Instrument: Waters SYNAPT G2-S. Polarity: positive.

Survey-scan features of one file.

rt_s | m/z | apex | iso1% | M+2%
379 | 1100.832 | 1.2e3 | - | -
380 | 1169.075 | 1.7e3 | - | -
380 | 1170.617 | 1.4e3 | - | -
380 | 271.060 | 7.8e2 | - | -
381 | 1166.263 | 3.3e3 | - | -
381 | 1181.767 | 2.0e3 | - | -
381 | 1097.614 | 1.8e3 | - | -
381 | 1100.377 | 1.8e3 | - | -
381 | 1112.424 | 1.7e3 | - | -
381 | 985.326 | 1.4e3 | - | -
381 | 1097.369 | 1.0e3 | - | -
381 | 1037.179 | 9.3e2 | - | -
382 | 1036.907 | 2.1e3 | - | -
382 | 1098.131 | 1.4e3 | - | -
383 | 1097.481 | 5.7e3 | - | -
383 | 985.800 | 2.0e3 | - | -
383 | 985.903 | 1.8e3 | - | -
384 | 1169.257 | 2.5e3 | - | -
384 | 1100.423 | 2.1e3 | - | -
384 | 1168.942 | 1.3e3 | - | -
385 | 1040.239 | 2.4e3 | - | -
385 | 985.852 | 1.4e3 | - | -
385 | 1181.696 | 1.2e3 | - | -
386 | 1181.889 | 1.7e3 | - | -
386 | 1039.507 | 1.6e3 | - | -
386 | 985.432 | 1.1e3 | - | -
387 | 1112.121 | 5.3e3 | - | -
387 | 1166.201 | 4.7e3 | - | -
387 | 1036.565 | 1.6e3 | - | -
387 | 1039.289 | 1.3e3 | - | -
389 | 936.363 | 1.2e3 | - | -
390 | 985.527 | 1.7e3 | - | -
391 | 1097.596 | 2.2e3 | - | -
391 | 1040.517 | 2.1e3 | - | -
391 | 301.070 | 8.4e2 | - | -
392 | 1100.658 | 5.7e3 | - | -
392 | 1100.253 | 3.8e3 | - | -
392 | 462.266 | 3.1e3 | 26 | -
392 | 1170.315 | 1.7e3 | - | -
393 | 982.276 | 5.8e3 | - | -
393 | 480.277 | 1.7e3 | - | -
393 | 1039.728 | 1.6e3 | - | -
393 | 1050.681 | 1.3e3 | - | -
393 | 498.287 | 1.2e3 | - | -
394 | 1036.844 | 2.8e3 | - | -
394 | 982.486 | 1.8e3 | - | -
394 | 982.064 | 1.4e3 | - | -
395 | 1170.014 | 2.1e3 | - | -
395 | 985.696 | 1.6e3 | - | -
395 | 271.060 | 6.5e2 | - | -
396 | 1166.136 | 5.9e3 | - | -
396 | 1166.573 | 5.4e3 | - | -
396 | 1039.338 | 1.5e3 | - | -
396 | 1097.483 | 1.2e3 | - | -
396 | 1050.455 | 7.1e2 | - | -
397 | 1169.831 | 5.2e3 | - | -
397 | 1170.697 | 2.6e3 | - | -
397 | 985.586 | 1.9e3 | - | -
397 | 1039.457 | 1.8e3 | - | -
398 | 1100.412 | 5.8e3 | - | -
398 | 985.483 | 1.7e3 | - | -
398 | 1165.944 | 1.4e3 | - | -
398 | 1036.516 | 8.3e2 | - | -
399 | 1166.758 | 3.7e3 | - | -
399 | 936.360 | 1.1e3 | - | -
400 | 1039.627 | 1.7e3 | - | -
400 | 1181.703 | 1.4e3 | - | -
401 | 1036.954 | 1.7e3 | - | -
401 | 1182.016 | 1.3e3 | - | -
401 | 1100.770 | 1.3e3 | - | -
401 | 984.697 | 1.1e3 | - | -
402 | 1169.447 | 2.0e3 | - | -
402 | 1036.968 | 1.5e3 | - | -
403 | 1036.897 | 1.9e3 | - | -
403 | 1100.359 | 1.6e3 | - | -
403 | 1101.725 | 1.4e3 | - | -
403 | 1101.017 | 1.4e3 | - | -
405 | 1036.731 | 1.8e3 | - | -
405 | 1182.084 | 1.7e3 | - | -
405 | 1100.426 | 1.4e3 | - | -
406 | 1097.835 | 1.6e3 | - | -
406 | 1039.564 | 1.3e3 | - | -
407 | 1169.879 | 1.3e3 | - | -
407 | 1112.550 | 1.1e3 | - | -
407 | 1101.710 | 1.0e3 | - | -
408 | 237.149 | 1.3e3 | - | -
408 | 1039.288 | 1.3e3 | - | -
408 | 1098.876 | 1.1e3 | - | -
409 | 287.091 | 8.1e2 | - | -
410 | 1169.316 | 6.1e3 | - | -
410 | 1170.446 | 4.8e3 | - | -
410 | 1169.699 | 4.7e3 | - | -
410 | 1181.468 | 4.6e3 | - | -
410 | 981.481 | 1.2e3 | 53 | -
410 | 1040.064 | 1.1e3 | - | -
410 | 1050.685 | 1.0e3 | - | -
410 | 985.636 | 8.4e2 | - | -
411 | 985.746 | 8.6e2 | - | -
412 | 1040.172 | 4.9e3 | - | -
413 | 1097.478 | 1.0e3 | - | -
413 | 984.804 | 6.6e2 | - | -
414 | 1101.550 | 1.1e3 | - | -
414 | 1169.401 | 8.4e2 | - | -
415 | 1169.947 | 1.6e3 | - | -
415 | 1112.604 | 5.7e2 | - | -
417 | 1040.516 | 3.3e3 | - | -
418 | 1166.320 | 1.5e3 | - | -
418 | 1097.795 | 9.4e2 | - | -
418 | 1050.626 | 6.8e2 | - | -
418 | 308.207 | 5.1e2 | - | -
419 | 1181.514 | 1.1e3 | - | -
419 | 1101.831 | 6.7e2 | - | -
419 | 1036.948 | 5.1e2 | - | -
420 | 221.152 | 5.0e3 | - | -
420 | 1170.398 | 7.5e2 | - | -
420 | 348.184 | 6.9e2 | - | -
421 | 332.152 | 1.2e3 | - | -
421 | 1112.367 | 1.1e3 | - | -
421 | 985.853 | 1.1e3 | - | -
421 | 1036.895 | 1.0e3 | - | -
421 | 1169.509 | 9.6e2 | - | -
421 | 285.075 | 9.5e2 | - | -
421 | 1097.892 | 6.6e2 | - | -
421 | 1166.016 | 4.5e2 | - | -
422 | 985.429 | 5.5e2 | - | -
422 | 1097.422 | 3.5e2 | - | -
423 | 1166.445 | 1.1e3 | - | -
424 | 1181.591 | 5.2e2 | - | -
424 | 1101.782 | 3.2e2 | - | -
424 | 1100.428 | 2.8e2 | - | -
425 | 1181.896 | 5.8e2 | - | -
425 | 1097.830 | 4.2e2 | - | -
426 | 985.901 | 4.8e2 | - | -
428 | 1092.548 | 1.1e3 | - | -
429 | 1037.121 | 6.4e2 | - | -
429 | 1112.306 | 5.7e2 | - | -
430 | 1039.566 | 9.0e2 | - | -
430 | 1039.536 | 8.7e2 | - | -
430 | 1040.555 | 7.0e2 | - | -
431 | 1037.062 | 4.0e2 | - | -
432 | 1100.719 | 3.3e2 | - | -
433 | 423.235 | 7.9e2 | - | -
433 | 1166.139 | 5.7e2 | - | -
433 | 1170.443 | 5.5e2 | - | -
434 | 464.282 | 1.2e3 | 39 | -
435 | 1112.251 | 4.6e2 | - | -
435 | 1100.613 | 4.0e2 | - | -
436 | 1169.565 | 5.1e2 | - | -
436 | 344.153 | 4.4e2 | - | -
437 | 368.149 | 9.8e2 | - | -
437 | 1170.329 | 3.6e2 | - | -
437 | 1098.011 | 3.4e2 | - | -
437 | 293.172 | 2.8e2 | - | -
438 | 179.143 | 1.7e3 | - | -
441 | 357.205 | 1.8e3 | - | -
441 | 495.054 | 5.7e2 | 33 | -
441 | 384.116 | 5.6e2 | - | -
441 | 336.250 | 4.2e2 | - | -
441 | 1097.602 | 4.1e2 | - | -
441 | 298.112 | 3.1e2 | - | -
443 | 495.047 | 3.8e2 | - | -
444 | 279.232 | 7.9e2 | - | -
445 | 373.143 | 3.6e2 | - | -
446 | 298.109 | 3.2e2 | - | -
446 | 810.425 | 3.0e2 | 55 | -
447 | 219.138 | 5.0e2 | 26 | -
447 | 812.441 | 3.4e2 | - | -
448 | 401.238 | 3.2e2 | - | -
450 | 329.315 | 1.9e3 | - | -
450 | 972.475 | 3.1e2 | - | -
452 | 337.236 | 8.1e2 | - | -
452 | 674.503 | 7.4e2 | - | -
452 | 511.047 | 4.0e2 | - | -
452 | 171.149 | 3.8e2 | - | -
454 | 346.309 | 9.6e2 | - | -
454 | 350.253 | 9.5e2 | - | -
454 | 973.478 | 2.8e2 | - | -
455 | 307.188 | 1.4e3 | 24 | -
455 | 958.462 | 3.2e2 | 35 | -
456 | 435.200 | 1.5e3 | - | -
456 | 451.173 | 7.0e2 | - | -
456 | 323.162 | 5.8e2 | - | -
456 | 395.207 | 3.4e2 | - | -
458 | 337.258 | 8.0e2 | - | -
458 | 266.209 | 7.3e2 | - | -
459 | 803.400 | 6.9e2 | - | -
461 | 123.056 | 2.9e2 | - | -
462 | 374.326 | 1.8e3 | - | -
462 | 277.216 | 5.4e2 | - | -
463 | 320.256 | 7.7e2 | - | -
463 | 793.592 | 4.9e2 | - | -
463 | 212.237 | 4.9e2 | - | -
464 | 732.540 | 3.4e2 | 59 | -
466 | 494.324 | 5.0e3 | - | -
466 | 823.314 | 4.2e3 | 35 | -
466 | 839.287 | 3.2e3 | 30 | -
466 | 454.329 | 2.1e3 | - | -
466 | 279.232 | 7.9e2 | - | -
466 | 357.169 | 5.4e2 | - | -
466 | 818.369 | 4.9e2 | - | -
466 | 339.252 | 4.7e2 | - | -
466 | 516.305 | 3.6e2 | - | -
467 | 818.357 | 1.8e3 | 62 | -
470 | 974.494 | 3.6e3 | 52 | 14
470 | 338.277 | 4.3e2 | - | -
470 | 439.355 | 4.1e2 | - | -
470 | 230.249 | 4.0e2 | - | -
472 | 397.164 | 4.1e2 | - | -
473 | 321.204 | 3.8e2 | - | -
474 | 568.340 | 2.6e3 | - | -
474 | 480.346 | 9.3e2 | - | -
474 | 517.336 | 5.5e2 | - | -
474 | 976.489 | 4.5e2 | - | -
474 | 263.236 | 4.5e2 | - | -
475 | 318.240 | 9.5e2 | - | -
475 | 334.214 | 4.2e2 | - | -
476 | 544.335 | 2.1e3 | - | -
476 | 460.282 | 2.1e3 | - | -
476 | 337.273 | 1.6e3 | - | -
476 | 500.275 | 1.4e3 | - | -
477 | 289.154 | 2.5e3 | - | -
477 | 104.107 | 1.3e3 | - | -
477 | 523.348 | 1.0e3 | - | -
477 | 790.589 | 5.6e2 | - | -
477 | 503.335 | 5.2e2 | - | -
477 | 791.593 | 5.2e2 | - | -
478 | 374.344 | 5.1e2 | - | -
480 | 413.136 | 6.2e2 | - | -
480 | 279.232 | 4.9e2 | - | -
480 | 263.197 | 3.6e2 | - | -
481 | 212.237 | 8.8e2 | - | -
481 | 119.086 | 4.7e2 | - | -
482 | 979.450 | 4.6e2 | 56 | -
482 | 794.600 | 3.2e2 | - | -
483 | 468.344 | 6.5e2 | - | -
483 | 979.460 | 3.8e2 | 69 | -
484 | 399.359 | 2.0e3 | - | -
484 | 317.209 | 3.1e2 | - | -
484 | 357.212 | 3.0e2 | - | -
486 | 314.342 | 1.6e3 | - | -
486 | 277.217 | 1.3e3 | - | -
486 | 479.272 | 3.8e2 | - | -
486 | 388.342 | 3.6e2 | - | -
486 | 579.294 | 3.0e2 | - | -
486 | 533.318 | 2.9e2 | - | -
487 | 381.109 | 2.2e3 | - | -
487 | 163.076 | 8.7e2 | - | -
487 | 105.034 | 4.1e2 | - | -
487 | 329.208 | 2.9e2 | - | -
488 | 240.269 | 4.0e3 | - | -
488 | 335.219 | 1.5e3 | - | -
488 | 577.207 | 8.7e2 | - | -
488 | 587.365 | 6.6e2 | - | -
488 | 608.406 | 4.7e2 | - | -
489 | 283.263 | 1.8e3 | 16 | -
489 | 269.209 | 9.1e2 | - | -
489 | 313.236 | 7.2e2 | - | -
489 | 351.192 | 6.8e2 | - | -
489 | 401.237 | 3.9e2 | - | -
490 | 454.293 | 3.6e3 | - | -
490 | 286.311 | 2.5e3 | - | -
490 | 429.282 | 1.8e3 | - | -
490 | 820.561 | 1.3e3 | 35 | -
490 | 199.073 | 9.6e2 | - | -
490 | 777.536 | 7.3e2 | - | -
490 | 864.585 | 5.8e2 | 47 | -
490 | 693.437 | 3.5e2 | 62 | -
490 | 263.238 | 3.2e2 | - | -
491 | 395.206 | 5.9e3 | 24 | -
491 | 473.308 | 5.1e3 | 28 | -
491 | 732.510 | 5.1e3 | 37 | 10
491 | 534.297 | 4.2e3 | - | -
491 | 227.201 | 4.0e3 | 13 | -
491 | 484.253 | 3.6e3 | - | -
491 | 776.536 | 2.4e3 | 27 | 6
491 | 478.328 | 2.3e3 | - | -
491 | 467.226 | 8.8e2 | - | -
491 | 671.460 | 7.6e2 | - | -
491 | 445.260 | 7.1e2 | - | -
491 | 491.215 | 7.1e2 | - | -
491 | 313.273 | 5.5e2 | 33 | -
491 | 270.316 | 3.6e2 | - | -
492 | 522.355 | 2.9e3 | - | -
492 | 489.281 | 1.7e3 | 36 | 13
492 | 665.386 | 1.5e3 | 27 | -
492 | 451.328 | 1.3e3 | 33 | -
492 | 709.413 | 8.4e2 | 31 | -
492 | 753.443 | 5.6e2 | 39 | -
492 | 345.263 | 4.7e2 | - | -
492 | 225.110 | 3.0e2 | - | -
493 | 495.352 | 5.3e3 | - | -
493 | 539.378 | 5.2e3 | 31 | 8
493 | 533.308 | 4.2e3 | 26 | -
493 | 577.335 | 3.4e3 | 29 | -
493 | 583.405 | 3.2e3 | 31 | 4
493 | 512.379 | 2.9e3 | 28 | 7
493 | 621.361 | 2.1e3 | 36 | 17
493 | 605.386 | 1.9e3 | 36 | -
493 | 400.342 | 1.3e3 | - | -
493 | 627.430 | 1.2e3 | 35 | -
493 | 649.413 | 8.7e2 | 33 | -
494 | 561.361 | 4.6e3 | 25 | 6
494 | 372.347 | 3.4e3 | 28 | -
494 | 555.292 | 4.7e2 | - | -
495 | 294.241 | 5.0e2 | - | -
495 | 537.282 | 3.2e2 | - | -
496 | 301.141 | 5.8e3 | 15 | -
496 | 428.373 | 7.8e2 | 33 | -
496 | 317.115 | 4.9e2 | - | -
497 | 283.310 | 4.9e2 | - | -
497 | 421.231 | 3.6e2 | - | -
497 | 502.290 | 3.0e2 | - | -
498 | 462.294 | 6.4e2 | - | -
498 | 240.269 | 4.2e2 | - | -
498 | 733.522 | 3.0e2 | - | -
499 | 544.336 | 1.8e3 | - | -
499 | 560.310 | 7.8e2 | 18 | -
499 | 975.505 | 5.6e2 | - | -
500 | 416.373 | 1.6e3 | 32 | -
502 | 279.233 | 7.8e2 | - | -
502 | 378.261 | 7.5e2 | - | -
502 | 556.446 | 3.6e2 | - | -
502 | 485.394 | 3.4e2 | - | -
502 | 139.989 | 3.3e2 | - | -
504 | 369.383 | 7.8e2 | - | -
504 | 314.342 | 4.7e2 | - | -
504 | 349.235 | 3.6e2 | - | -
504 | 297.241 | 3.1e2 | - | -
505 | 658.472 | 1.1e3 | - | -
506 | 570.421 | 2.5e3 | - | -
506 | 526.394 | 2.4e3 | - | -
506 | 600.468 | 3.6e2 | 29 | -
506 | 974.483 | 3.4e2 | - | -
507 | 227.201 | 5.3e3 | - | -
507 | 421.316 | 7.7e2 | - | -
507 | 556.441 | 5.6e2 | 28 | -
507 | 812.443 | 4.4e2 | - | -
508 | 597.084 | 3.2e3 | - | -
508 | 508.376 | 2.2e3 | 44 | -
508 | 228.232 | 2.0e3 | - | -
508 | 283.224 | 1.9e3 | - | -
508 | 510.357 | 8.4e2 | - | -
508 | 482.370 | 6.4e2 | - | -
508 | 766.531 | 4.5e2 | - | -
508 | 732.502 | 3.3e2 | - | -
508 | 258.281 | 3.2e2 | - | -
509 | 268.300 | 1.9e3 | - | -
509 | 722.503 | 9.4e2 | 38 | -
509 | 678.480 | 7.9e2 | - | -
509 | 327.251 | 5.9e2 | - | -
509 | 598.627 | 4.0e2 | - | -
509 | 774.525 | 3.3e2 | - | -
509 | 686.463 | 3.1e2 | - | -
509 | 776.528 | 3.0e2 | - | -
509 | 151.097 | 2.9e2 | - | -
510 | 634.451 | 2.2e3 | 42 | -
510 | 313.213 | 1.5e3 | 14 | -
510 | 329.189 | 4.4e2 | - | -
510 | 407.337 | 4.0e2 | - | -
511 | 590.426 | 3.2e3 | 37 | -
511 | 546.399 | 2.8e3 | 30 | -
511 | 291.230 | 5.1e2 | - | -
511 | 642.439 | 4.3e2 | 51 | -
511 | 598.418 | 3.7e2 | - | -
512 | 331.224 | 2.4e3 | 30 | -
512 | 502.373 | 1.9e3 | 36 | -
512 | 375.251 | 1.5e3 | - | -
512 | 458.346 | 1.1e3 | - | -
512 | 311.294 | 1.1e3 | - | -
512 | 441.320 | 1.0e3 | - | -
512 | 271.154 | 6.6e2 | - | -
512 | 391.225 | 6.4e2 | - | -
512 | 397.293 | 5.7e2 | - | -
512 | 485.347 | 4.2e2 | - | -
512 | 227.127 | 3.5e2 | - | -
513 | 347.198 | 6.4e2 | - | -
513 | 814.561 | 3.0e2 | - | -
514 | 566.380 | 2.6e3 | 35 | -
514 | 369.347 | 1.0e3 | - | -
514 | 217.106 | 3.7e2 | - | -
515 | 350.266 | 1.6e3 | - | -
515 | 428.373 | 1.2e3 | - | -
515 | 194.117 | 3.7e2 | - | -
515 | 298.347 | 3.3e2 | - | -
516 | 400.378 | 3.3e3 | - | -
516 | 309.203 | 1.0e3 | - | -
518 | 363.251 | 1.4e3 | 15 | -
518 | 379.225 | 8.7e2 | - | -
518 | 415.189 | 4.1e2 | - | -
518 | 551.347 | 3.2e2 | - | -
519 | 282.279 | 6.9e2 | - | -
519 | 366.242 | 5.8e2 | - | -
519 | 341.267 | 4.1e2 | - | -
520 | 592.397 | 5.0e2 | - | -
521 | 297.240 | 2.8e3 | - | -
521 | 776.569 | 1.1e3 | - | -
521 | 383.363 | 7.7e2 | - | -
521 | 301.074 | 4.7e2 | - | -
521 | 240.232 | 3.7e2 | - | -
522 | 732.543 | 2.0e3 | - | -
